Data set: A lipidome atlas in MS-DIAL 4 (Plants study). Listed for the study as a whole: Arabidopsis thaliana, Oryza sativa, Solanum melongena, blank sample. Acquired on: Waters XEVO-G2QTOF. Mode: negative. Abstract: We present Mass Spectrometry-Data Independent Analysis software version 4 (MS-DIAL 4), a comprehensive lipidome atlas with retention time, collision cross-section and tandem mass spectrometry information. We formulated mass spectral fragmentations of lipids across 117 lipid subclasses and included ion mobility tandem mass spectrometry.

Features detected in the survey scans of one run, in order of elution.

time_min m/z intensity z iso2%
9.68 697.4745 2.6e2 - -
9.69 159.9803 4.4e2 - -
9.69 137.0084 3.9e2 - -
9.69 106.0431 2.8e2 - -
9.69 127.0514 3.2e2 - -
9.70 257.8204 4.6e2 - -
9.70 951.5308 3.8e2 - -
9.70 255.8254 3.6e2 - -
9.70 148.0502 3.2e2 - -
9.71 124.0546 5.7e2 - -
9.71 673.4743 4.0e2 - -
9.71 102.9305 3.1e2 - -
9.71 937.5355 5.4e2 - -
9.71 231.9312 3.6e2 - -
9.72 144.8811 4.2e2 - -
9.73 146.9642 4.3e2 - -
9.73 136.0522 3.9e2 - -
9.73 673.4743 2.9e2 - -
9.73 157.9329 2.6e2 - -
9.74 937.5349 6.7e2 1 -
9.74 125.0347 3.3e2 - -
9.74 112.9989 2.6e2 - -
9.75 693.4501 6.0e2 1 -
9.75 107.0273 2.8e2 - -
9.75 226.9006 2.4e2 - -
9.75 146.9670 3.2e2 - -
9.75 485.2737 2.8e2 - -
9.75 670.4582 2.7e2 - -
9.76 696.4643 4.5e2 - -
9.76 101.9305 3.1e2 - -
9.76 322.7170 2.7e2 - -
9.77 148.0522 3.2e2 - -
9.77 134.0339 2.6e2 - -
9.78 672.4802 4.4e2 - -
9.78 756.4407 3.3e2 - -
9.78 377.2634 2.5e2 - -
9.78 124.0512 5.1e2 - -
9.78 134.8934 4.4e2 - -
9.78 226.8963 2.6e2 - -
9.79 696.4764 3.6e2 - -
9.79 231.9357 3.6e2 - -
9.79 195.8124 3.3e2 - -
9.80 106.0397 4.9e2 - -
9.80 939.5437 2.9e2 - -
9.80 110.0392 3.6e2 - -
9.81 1002.8558 6.8e2 - -
9.81 257.8221 3.4e2 - -
9.81 952.5266 2.8e2 - -
9.81 694.4636 2.7e2 - -
9.81 182.8392 3.4e2 - -
9.81 951.5240 2.7e2 - -
9.82 937.5464 3.9e2 - -
9.82 110.0348 3.0e2 - -
9.82 162.8936 3.6e2 - -
9.82 734.4688 2.7e2 - -
9.82 226.8967 2.7e2 - -
9.83 159.8939 3.7e2 - -
9.83 127.0525 3.3e2 - -
9.83 150.0654 5.0e2 - -
9.83 146.9642 3.6e2 - -
9.84 142.8812 4.0e2 - -
9.84 826.5716 2.9e2 - -
9.84 249.9779 2.8e2 - -
9.85 212.8476 3.1e2 - -
9.85 485.2793 3.0e2 - -
9.85 137.0071 2.8e2 - -
9.86 377.2740 4.4e2 - -
9.86 137.0357 2.8e2 - -
9.86 112.9979 2.7e2 - -
9.86 1002.8422 7.9e2 1 33
9.87 195.8102 3.7e2 - -
9.88 146.9655 3.7e2 - -
9.89 938.5421 6.9e2 - -
9.89 197.8102 2.4e2 - -
9.89 231.9296 3.2e2 1 -
9.89 201.9575 2.8e2 - -
9.90 144.8797 6.2e2 - -
9.90 101.9345 4.6e2 - -
9.90 693.4578 4.0e2 - -
9.90 136.0512 3.7e2 - -
9.90 249.9783 3.3e2 - -
9.90 139.0492 3.6e2 - -
9.90 257.8193 2.5e2 - -
9.91 130.0420 3.1e2 - -
9.92 144.9241 3.7e2 - -
9.92 150.0681 3.4e2 - -
9.93 197.8051 3.9e2 - -
9.93 320.7178 3.0e2 - -
9.93 144.8771 2.5e2 - -
9.93 938.5571 7.7e2 - -
9.94 231.9311 5.0e2 - -
9.94 142.8845 4.5e2 - -
9.94 162.8941 3.2e2 - -
9.94 204.9350 2.5e2 - -
9.94 124.0511 5.1e2 - -
9.94 129.0314 2.5e2 - -
9.95 137.0350 2.7e2 - -
9.95 187.9415 4.2e2 - -
9.96 148.0483 4.8e2 - -
9.96 255.8238 3.9e2 - -
9.96 257.8207 3.3e2 - -
9.96 156.8933 2.5e2 - -
9.97 136.0543 4.0e2 - -
9.97 110.0414 3.8e2 - -
9.97 699.5033 5.5e2 - -
9.97 951.5076 4.2e2 - -
9.97 240.8719 3.2e2 - -
9.98 486.2782 2.4e2 - -
9.98 106.0403 6.8e2 - -
9.98 130.9938 3.9e2 - -
9.98 134.0378 3.8e2 - -
9.99 148.0514 3.3e2 - -
9.99 255.8263 3.8e2 - -
9.99 112.9987 3.2e2 - -
9.99 219.8471 4.3e2 - -
10.00 231.9338 5.2e2 - -
10.00 159.9772 6.8e2 - -
10.00 819.5231 4.4e2 - -
10.00 122.0336 3.0e2 - -
10.01 197.8088 3.0e2 - -
10.01 322.7149 2.6e2 - -
10.01 182.8375 2.6e2 - -
10.02 255.8226 3.5e2 - -
10.02 939.5397 5.0e2 - -
10.02 951.4947 3.0e2 - -
10.02 146.9648 4.1e2 - -
10.03 123.0556 4.2e2 - -
10.03 144.9250 2.6e2 - -
10.04 1002.8819 3.3e2 - -
10.04 226.8998 3.0e2 - -
10.04 190.8849 2.4e2 - -
10.04 112.9886 4.8e2 - -
10.04 187.9432 4.7e2 - -
10.04 699.4959 3.2e2 - -
10.05 130.0397 2.5e2 - -
10.06 693.4480 7.0e2 - -
10.06 160.8932 3.5e2 - -
10.06 120.0575 3.8e2 - -
10.07 219.8486 3.3e2 - -
10.07 159.8920 2.5e2 - -
10.07 670.4592 4.4e2 - -
10.09 951.5119 5.0e2 - -
10.09 245.9456 3.3e2 - -
10.09 125.0345 3.9e2 - -
10.09 485.2839 3.6e2 - -
10.09 148.0523 3.2e2 - -
10.09 187.9460 2.6e2 - -
10.09 101.9339 3.7e2 - -
10.09 226.8962 2.7e2 - -
10.09 130.9924 2.4e2 - -
10.09 243.9515 2.4e2 - -
10.10 670.4511 3.4e2 - -
10.10 694.4507 2.6e2 - -
10.10 146.9683 4.1e2 - -
10.10 673.4703 3.4e2 - -
10.10 130.0422 2.6e2 - -
10.11 134.0347 3.8e2 - -
10.12 146.9652 2.6e2 - -
10.12 693.4568 4.4e2 - -
10.12 377.2751 3.6e2 - -
10.13 940.5391 5.7e2 - -
10.13 698.4838 2.8e2 - -
10.13 110.0381 2.7e2 - -
10.13 195.8106 2.5e2 - -
10.14 670.4639 2.8e2 - -
10.14 187.9400 2.7e2 - -
10.14 491.3659 2.5e2 - -
10.14 951.5079 6.9e2 - -
10.14 144.8789 6.3e2 - -
10.14 144.9248 3.6e2 - -
10.14 953.5090 3.3e2 - -
10.14 280.9228 2.5e2 - -
10.15 377.2685 3.1e2 - -
10.15 188.8865 2.6e2 - -
10.16 257.8190 3.8e2 - -
10.16 201.9552 2.7e2 - -
10.17 152.0455 2.8e2 - -
10.17 245.9481 3.2e2 - -
10.17 101.9325 3.9e2 - -
10.17 322.7154 2.9e2 - -
10.18 695.4621 5.8e2 - -
10.19 697.4865 4.3e2 - -
10.19 693.4506 3.3e2 - -
10.20 320.7160 2.8e2 - -
10.20 255.8235 3.8e2 - -
10.20 182.8353 3.1e2 - -
10.20 144.9188 2.9e2 - -
10.20 221.8416 2.6e2 - -
10.21 146.9640 3.7e2 - -
10.21 693.4377 2.7e2 - -
10.22 952.5308 4.1e2 - -
10.22 226.8935 4.0e2 - -
10.22 696.4692 3.5e2 - -
10.22 952.5030 4.1e2 - -
10.23 136.0492 3.4e2 - -
10.23 144.9221 2.8e2 - -
10.24 279.8539 3.5e2 - -
10.24 226.9004 2.9e2 - -
10.24 224.8949 2.6e2 - -
10.24 159.8920 2.6e2 - -
10.25 219.8456 3.4e2 - -
10.25 159.9767 5.8e2 - -
10.25 112.9845 3.5e2 - -
10.25 150.0635 3.4e2 - -
10.25 162.8955 2.9e2 - -
10.25 125.0302 3.6e2 - -
10.25 110.0385 2.5e2 - -
10.26 110.0347 3.5e2 - -
10.26 257.8238 3.4e2 - -
10.26 125.0354 3.4e2 - -
10.26 231.9329 4.7e2 - -
10.26 219.8429 4.4e2 - -
10.27 221.8452 3.2e2 - -
10.27 195.8084 2.5e2 - -
10.27 669.4491 6.4e2 - -
10.27 124.0543 5.8e2 - -
10.28 255.8204 4.4e2 - -
10.28 106.0428 4.2e2 - -
10.28 377.2673 3.7e2 - -
10.28 245.9481 2.9e2 - -
10.28 124.0472 2.5e2 - -
10.29 110.0329 4.2e2 - -
10.29 322.7129 2.6e2 - -
10.30 257.8182 4.2e2 - -
10.30 182.8343 2.8e2 - -
10.30 245.9417 3.5e2 - -
10.30 196.8893 3.4e2 - -
10.30 107.0242 2.9e2 - -
10.31 672.4804 4.3e2 - -
10.31 142.8848 2.9e2 - -
10.31 112.0413 2.5e2 - -
10.31 694.4504 3.3e2 - -
10.31 698.4907 2.5e2 - -
10.32 120.0554 2.4e2 - -
10.32 672.4685 5.2e2 - -
10.32 673.4868 2.4e2 - -
10.33 137.0340 3.7e2 - -
10.33 101.9323 3.1e2 - -
10.34 106.0411 4.5e2 - -
10.34 127.0500 3.5e2 - -
10.34 136.0501 4.5e2 - -
10.34 112.9983 4.3e2 - -
10.34 152.0458 2.5e2 - -
10.34 110.0400 2.4e2 - -
10.35 696.4669 4.1e2 - -
10.35 739.4655 3.2e2 - -
10.35 134.0343 3.1e2 - -
10.35 699.5009 2.9e2 - -
10.35 130.0404 2.9e2 - -
10.35 485.2845 2.7e2 - -
10.35 166.0632 2.5e2 - -
10.35 951.5155 6.6e2 1 46
10.35 226.8977 3.7e2 - -
10.35 819.5350 3.6e2 - -
10.35 255.8246 2.9e2 - -
10.36 693.4508 4.6e2 - -
10.36 101.9316 4.2e2 - -
10.36 162.8948 3.3e2 - -
10.36 160.8906 2.7e2 - -
10.37 204.9364 2.8e2 - -
10.37 144.9250 2.5e2 - -
10.37 669.4526 7.0e2 - -
10.38 255.8222 4.0e2 - -
10.39 195.8117 3.7e2 - -
10.39 156.9805 2.7e2 - -
10.39 148.0505 2.6e2 - -
10.40 101.9348 3.6e2 - -
10.41 142.8810 4.2e2 - -
10.41 937.5372 7.4e2 - -
10.41 219.8449 3.4e2 - -
10.42 139.0082 3.3e2 - -
10.42 219.8515 2.6e2 - -
10.42 320.7150 3.8e2 - -
10.43 110.0365 3.2e2 - -
10.44 693.4596 3.5e2 - -
10.45 130.9921 3.6e2 - -
10.45 144.9211 3.5e2 - -
10.45 181.9420 2.6e2 - -
10.45 669.4524 4.3e2 - -
10.45 672.4648 3.9e2 - -
10.45 697.4763 3.5e2 - -
10.45 257.8151 3.4e2 - -
10.45 122.0320 3.4e2 - -
10.45 377.2728 2.8e2 - -
10.45 112.9859 2.8e2 - -
10.46 136.0511 4.9e2 - -
10.46 951.5224 3.6e2 - -
10.46 197.8072 3.4e2 - -
10.46 137.0359 2.9e2 - -
10.46 231.9326 4.2e2 - -
10.46 322.7123 3.1e2 - -
10.47 219.8476 3.9e2 - -
10.47 670.4540 2.6e2 - -
10.47 696.4758 2.8e2 - -
10.48 113.0352 4.1e2 - -
10.48 101.9305 3.1e2 - -
10.49 951.5134 4.0e2 - -
10.49 110.0411 2.8e2 - -
10.49 148.0514 3.1e2 - -
10.50 144.8812 5.3e2 - -
10.50 257.8215 3.6e2 - -
10.50 245.9461 2.8e2 - -
10.50 320.7215 2.8e2 - -
10.51 669.4541 5.4e2 - -
10.51 187.9426 4.9e2 - -
10.51 127.0503 4.1e2 - -
10.52 697.4881 3.7e2 - -
10.52 111.0221 3.4e2 - -
10.53 673.4808 4.2e2 - -
10.53 146.9661 3.7e2 - -
10.53 106.0388 3.4e2 - -
10.53 144.9296 3.3e2 - -
10.53 159.9737 5.5e2 - -
10.53 130.9898 2.5e2 - -
10.54 981.5847 7.4e2 - -
10.54 231.9319 5.7e2 - -
10.54 792.5115 2.7e2 1 -
10.54 954.5235 4.1e2 - -
10.54 734.4701 3.1e2 - -
10.54 142.8826 6.0e2 - -
10.54 951.5099 5.7e2 1 -
10.55 257.8163 2.7e2 - -
10.55 150.0673 2.8e2 - -
10.56 953.5188 3.3e2 - -
10.56 197.8033 3.2e2 - -
10.56 188.8894 2.6e2 - -
10.57 249.9795 2.7e2 - -
10.57 110.0354 2.4e2 - -
10.57 243.9547 2.6e2 - -
10.58 148.0505 3.1e2 - -
10.59 245.9488 2.8e2 - -
10.60 672.4754 5.0e2 - -
10.60 134.0359 4.0e2 - -
10.60 121.0399 4.4e2 - -
10.60 144.9220 2.8e2 - -
10.60 197.8074 2.6e2 - -
10.60 231.9318 4.1e2 - -
10.60 146.9672 4.0e2 - -
10.60 195.8116 3.2e2 - -
10.60 137.0319 3.1e2 - -
10.61 122.0317 3.0e2 - -
10.61 322.7146 2.7e2 - -
10.62 951.5238 4.9e2 - -
10.62 219.8449 5.9e2 - -
10.62 110.0361 2.9e2 - -
10.62 693.4515 3.7e2 - -
10.63 377.2741 3.1e2 - -
10.63 226.8942 3.0e2 - -
10.63 485.2795 2.5e2 1 -
10.63 106.0411 4.8e2 - -
10.64 148.0536 2.5e2 - -
10.64 699.5027 3.2e2 - -
10.65 101.9332 4.0e2 - -
10.65 124.0531 5.4e2 - -
10.65 197.8102 3.4e2 - -
10.65 201.9574 2.7e2 - -
10.66 187.9451 4.1e2 - -
10.66 123.0545 3.6e2 - -
10.66 120.0586 3.3e2 - -
10.67 101.9351 3.0e2 - -
10.67 231.9333 5.6e2 - -
10.67 137.0357 3.2e2 - -
10.67 150.0653 2.6e2 - -
10.68 110.0425 4.2e2 - -
10.68 134.0370 3.9e2 - -
10.68 952.5239 3.7e2 - -
10.68 953.5030 3.1e2 - -
10.68 156.8943 2.5e2 - -
10.68 696.4733 3.6e2 - -
10.69 255.8206 5.1e2 - -
10.69 697.4800 3.6e2 - -
10.69 125.0371 3.3e2 - -
10.69 195.8102 3.1e2 - -
10.70 160.8932 2.8e2 - -
10.70 130.9917 2.4e2 - -
10.70 245.9491 3.7e2 - -
10.71 693.4646 2.6e2 - -
10.71 954.5291 4.2e2 - -
10.71 940.5326 2.8e2 - -
10.72 110.0350 4.7e2 - -
10.72 106.0440 3.3e2 - -
10.73 142.8809 3.0e2 - -
10.73 162.8910 2.8e2 - -
10.73 280.9156 3.1e2 - -
10.73 146.9654 3.4e2 - -
10.73 187.9396 2.6e2 - -
10.74 231.9285 4.6e2 - -
10.74 162.8949 3.7e2 - -
10.74 226.9013 3.0e2 - -
10.75 148.0519 2.7e2 - -
10.75 139.0500 2.6e2 - -
10.75 112.0426 2.6e2 - -
10.76 221.8391 2.5e2 - -
10.76 101.9348 3.1e2 - -
10.76 112.9873 3.1e2 - -
10.76 137.0101 2.6e2 - -
10.77 697.4741 4.8e2 - -
10.77 231.9324 4.3e2 - -
10.77 123.0566 3.6e2 - -
10.77 130.0422 2.9e2 - -
